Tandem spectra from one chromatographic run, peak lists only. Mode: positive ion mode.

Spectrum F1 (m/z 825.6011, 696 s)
strong (>30%): 219.071 307.083 308.088 325.092 381.160
medium (5-30%): 101.070 173.124 184.076 211.948 232.151 246.087 263.095 265.072 267.094 279.091 285.100 305.152 382.160 388.247 389.223 437.219 519.350 615.493 677.990 756.536 757.547 760.498 825.608

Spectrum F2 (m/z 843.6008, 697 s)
strong (>30%): 843.595
medium (5-30%): 87.040 110.063 135.111 201.089 203.130 239.088 261.166 292.121 294.805 296.189 346.165 347.171 349.201 349.231 406.195 476.295 478.289 563.242 565.222 608.458 611.399 773.634 782.237 785.476 787.516 815.871 840.483

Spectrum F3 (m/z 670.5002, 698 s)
strong (>30%): 670.499
medium (5-30%): 337.239 446.249 447.252 558.374 559.375
weak (<5%): 133.087 156.138 177.090 179.100 205.139 252.273 265.175 277.123 277.146 302.887 311.288 327.225 334.118 334.124 428.243 429.249 558.439 560.385 561.380 573.578 576.939 667.575

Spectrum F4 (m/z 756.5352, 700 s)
strong (>30%): 184.071
medium (5-30%): 87.985 253.072 277.148 279.084 292.153 320.149 756.533
weak (<5%): 86.102 109.099 109.120 127.068 152.130 185.070 228.132 268.086 296.083 321.149 355.129 383.212 401.975 411.202 496.359 601.315 644.395 647.455 656.370 668.239

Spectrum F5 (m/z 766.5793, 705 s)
strong (>30%): 184.071 625.519 766.586
medium (5-30%): 118.085 118.127 164.007 168.029 179.151 182.173 204.138 250.122 276.120 343.265 402.259 477.320 504.314 575.424 614.663 626.523 627.537 628.543 635.511 723.547 762.540 762.587 763.476 763.522 763.588

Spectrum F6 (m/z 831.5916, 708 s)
strong (>30%): 831.593
medium (5-30%): 81.068 86.093 117.088 124.083 156.138 158.960 184.075 206.090 233.074 250.156 267.079 280.091 285.105 287.000 301.288 355.092 358.151 380.959 430.292 438.214 645.485 694.525 696.601 741.278 766.537 829.535 829.595

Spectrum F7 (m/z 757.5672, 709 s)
strong (>30%): 184.072 757.570
medium (5-30%): 124.996 184.099 195.002 223.072 253.068 254.074 307.120 320.143 713.402
weak (<5%): 98.982 109.098 146.987 173.076 200.143 200.951 271.080 285.235 320.209 365.198 423.328 522.434 558.564 617.564 672.883 737.598 754.484

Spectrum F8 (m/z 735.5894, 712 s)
strong (>30%): 391.258 521.396
medium (5-30%): 123.120 164.005 253.066 279.135 297.143 305.130 306.180 320.120 363.335 364.264 391.307 392.261 409.272 410.278 463.207 493.404 511.331 522.399 523.395 578.486 597.492 598.499 651.536 652.537 733.545 735.584

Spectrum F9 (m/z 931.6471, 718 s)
strong (>30%): 929.685 931.640
medium (5-30%): 123.093 168.103 261.172 267.071 323.111 324.117 335.206 339.298 341.154 344.193 348.221 360.227 432.199 454.244 543.102 565.377 615.499 659.465 679.493 805.495 871.665 888.099 927.719 928.197 928.678 929.626

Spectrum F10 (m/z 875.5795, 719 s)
strong (>30%): 872.612 873.619 875.579
medium (5-30%): 130.091 237.183 253.205 272.103 293.222 307.108 323.110 324.107 379.167 455.222 481.213 567.362 580.894 592.347 621.499 690.484 741.605 760.618 763.476 805.559 810.588 815.564 816.589 871.612 873.742

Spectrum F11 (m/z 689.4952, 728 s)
strong (>30%): 689.492
medium (5-30%): 125.124 140.082 141.124 148.002 158.960 200.948 211.093 223.134 226.044 239.054 283.270 302.990 307.192 326.068 326.980 357.060 530.381 549.476 565.022 577.368 578.367 579.371 632.520 686.434 686.590 686.668 687.628

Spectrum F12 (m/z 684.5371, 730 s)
strong (>30%): 239.053
medium (5-30%): 123.046 135.113 150.055 180.956 195.065 211.057 221.041 222.048 239.093 240.054 241.057 243.938 253.142 257.061 280.283 295.113 296.157 313.125 313.167 319.183 350.933 356.072 426.271 467.154 498.463 577.365 616.568

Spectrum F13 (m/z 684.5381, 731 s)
strong (>30%): 221.044 239.053
medium (5-30%): 133.087 165.871 167.069 173.107 177.023 177.053 195.060 221.075 233.023 240.057 241.069 250.118 251.141 253.106 257.064 258.084 295.116 296.128 313.133 314.132 361.042 364.899 429.056 470.081 635.450 682.574

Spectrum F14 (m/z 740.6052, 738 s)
strong (>30%): 239.055 257.064 258.067
medium (5-30%): 87.044 120.962 157.099 177.052 182.048 190.019 197.079 203.170 221.053 226.955 231.216 246.252 257.119 259.067 263.234 298.023 313.270 365.161 391.276 475.369 575.507 597.483 601.535 603.557 738.513

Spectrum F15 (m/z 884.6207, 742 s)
strong (>30%): 884.623
medium (5-30%): 117.100 124.083 131.086 211.082 226.963 279.090 281.016 297.098 318.187 336.153 346.161 357.147 375.177 376.177 392.175 423.024 448.239 595.413 700.925 703.126 724.572 760.472 785.496 813.506 822.649 826.671 880.630

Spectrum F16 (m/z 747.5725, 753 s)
strong (>30%): 745.559 747.573
medium (5-30%): 120.985 149.057 184.075 185.115 195.068 195.124 206.896 213.007 218.112 241.072 260.104 298.970 308.305 315.279 447.327 449.229 502.966 510.951 603.525 605.552 633.560 635.444 668.881 687.726 689.385 709.393

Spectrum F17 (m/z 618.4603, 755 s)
strong (>30%): 560.501 561.505
medium (5-30%): 82.940 127.897 140.967 152.153 179.088 221.085 225.043 241.091 256.192 292.962 306.031 309.970 311.301 326.282 329.207 361.055 405.980 418.919 423.423 527.878 562.507 564.385 615.433 615.615 616.183 616.578

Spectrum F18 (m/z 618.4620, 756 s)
strong (>30%): 560.502 561.505
medium (5-30%): 80.943 222.097 231.119 239.096 241.092 282.887 284.263 323.166 324.081 357.069 358.063 359.064 360.078 361.074 418.224 424.995 501.517 509.261 530.477 531.471 546.948 573.373 577.493 615.483 615.585 616.579

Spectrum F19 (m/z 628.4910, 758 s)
strong (>30%): 560.505 561.508
medium (5-30%): 562.509
weak (<5%): 169.202 209.084 365.918 560.682 563.517 626.688

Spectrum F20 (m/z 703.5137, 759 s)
strong (>30%): 184.072 703.513
medium (5-30%): 479.264 591.386
weak (<5%): 57.039 125.000 138.090 167.085 179.077 185.077 186.078 200.116 207.063 233.175 253.071 325.200 335.222 397.291 434.286 436.937 461.247 466.328 560.504 587.235 592.389 593.425 636.560 684.964

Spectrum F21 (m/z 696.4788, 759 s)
strong (>30%): 253.071 560.503 561.505
medium (5-30%): 181.051 181.076 209.077 210.082 235.058 254.072 309.133 327.145 562.509 694.627
weak (<5%): 158.020 163.075 207.071 226.964 250.006 261.151 271.109 311.308 316.754 325.209 413.242 515.321 560.621 582.399 652.477

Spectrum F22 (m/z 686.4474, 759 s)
strong (>30%): 560.504 561.508
medium (5-30%): 107.099 111.113 124.084 146.996 151.144 176.063 240.062 243.220 254.074 264.267 271.247 295.123 318.213 341.052 371.199 381.329 385.310 386.384 418.992 505.450 526.806 549.474 560.576 562.508 617.259 684.569

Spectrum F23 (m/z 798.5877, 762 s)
strong (>30%): 798.586
medium (5-30%): 95.084 101.072 133.085 164.008 175.132 181.049 184.074 253.068 254.109 264.274 287.142 303.147 339.109 349.152 363.229 422.232 560.504 561.497 561.877 562.507 604.616 620.670 633.488 662.536 686.461 756.565 795.552

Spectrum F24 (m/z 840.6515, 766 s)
strong (>30%): 279.086 297.094
medium (5-30%): 61.967 67.928 101.089 129.052 143.086 158.171 169.048 200.117 207.094 208.120 215.133 217.078 280.093 280.127 289.341 298.100 323.023 336.143 336.176 409.219 490.132 506.350 633.615 634.521 703.512 704.504

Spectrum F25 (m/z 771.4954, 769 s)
strong (>30%): 703.510 704.510 769.592
medium (5-30%): 86.093 109.083 174.953 181.051 184.072 226.948 233.023 251.151 253.070 337.199 351.952 385.863 400.279 428.237 473.575 496.966 629.551 639.516 702.859 705.518 706.495 711.497 713.529 768.561 769.554

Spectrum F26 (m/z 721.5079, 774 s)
strong (>30%): 685.435
medium (5-30%): 155.010 168.035 175.088 184.068 222.871 258.824 310.838 312.038 320.256 417.244 451.340 482.547 551.326 577.530 592.510 592.580 606.550 607.395 627.564 663.458 664.458 666.491 683.013 685.524 686.438 719.545 719.651

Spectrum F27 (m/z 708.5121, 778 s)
strong (>30%): 495.267 496.270 551.331 552.330 607.392 608.396 663.457
medium (5-30%): 161.116 184.080 185.993 193.139 287.142 304.156 438.384 439.212 471.558 551.394 551.904 553.340 562.471 610.397 615.852 660.964 664.458 665.468 667.393 704.523 705.518

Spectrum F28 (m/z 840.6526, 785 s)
strong (>30%): 279.084 280.094 297.097 298.105
medium (5-30%): 101.070 139.047 165.112 175.088 176.119 177.111 178.094 178.121 180.085 180.110 190.015 232.917 234.077 237.854 242.745 251.088 283.214 283.261 369.232 409.221 522.350 538.973 618.507 779.470

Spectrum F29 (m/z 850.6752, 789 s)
strong (>30%): 846.613 848.637 850.673
medium (5-30%): 90.973 133.035 146.982 158.968 164.009 184.076 185.892 186.130 190.096 226.950 233.078 236.101 255.988 315.107 339.317 437.971 661.634 662.618 669.473 780.547 781.540 784.566 786.596 847.619 847.680

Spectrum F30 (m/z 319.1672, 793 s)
strong (>30%): 213.113 278.135 319.168
medium (5-30%): 107.058 111.040 140.959 151.093 164.123 170.097 178.129 179.130 211.094 212.103 215.117 230.207 236.129 236.196 237.114 238.114 239.105 247.092 249.073 250.122 261.115 263.110 278.166 290.121 312.705

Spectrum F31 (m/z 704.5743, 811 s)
strong (>30%): 184.074
medium (5-30%): 48.995 86.095 104.104 113.127 124.997 125.863 185.071 192.906 202.971 204.034 205.015 217.241 260.893 288.848 341.308 344.935 356.850 362.891 363.028 370.872 476.794 496.877 546.842 557.764 602.602 607.066 659.985

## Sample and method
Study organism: Homo sapiens
Acquired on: maXis
Preparation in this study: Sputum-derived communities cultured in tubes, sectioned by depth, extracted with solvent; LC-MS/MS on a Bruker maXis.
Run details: material: sputum culture section; treatment: tobramycin
Title: 3D WinCF Tubes
MassIVE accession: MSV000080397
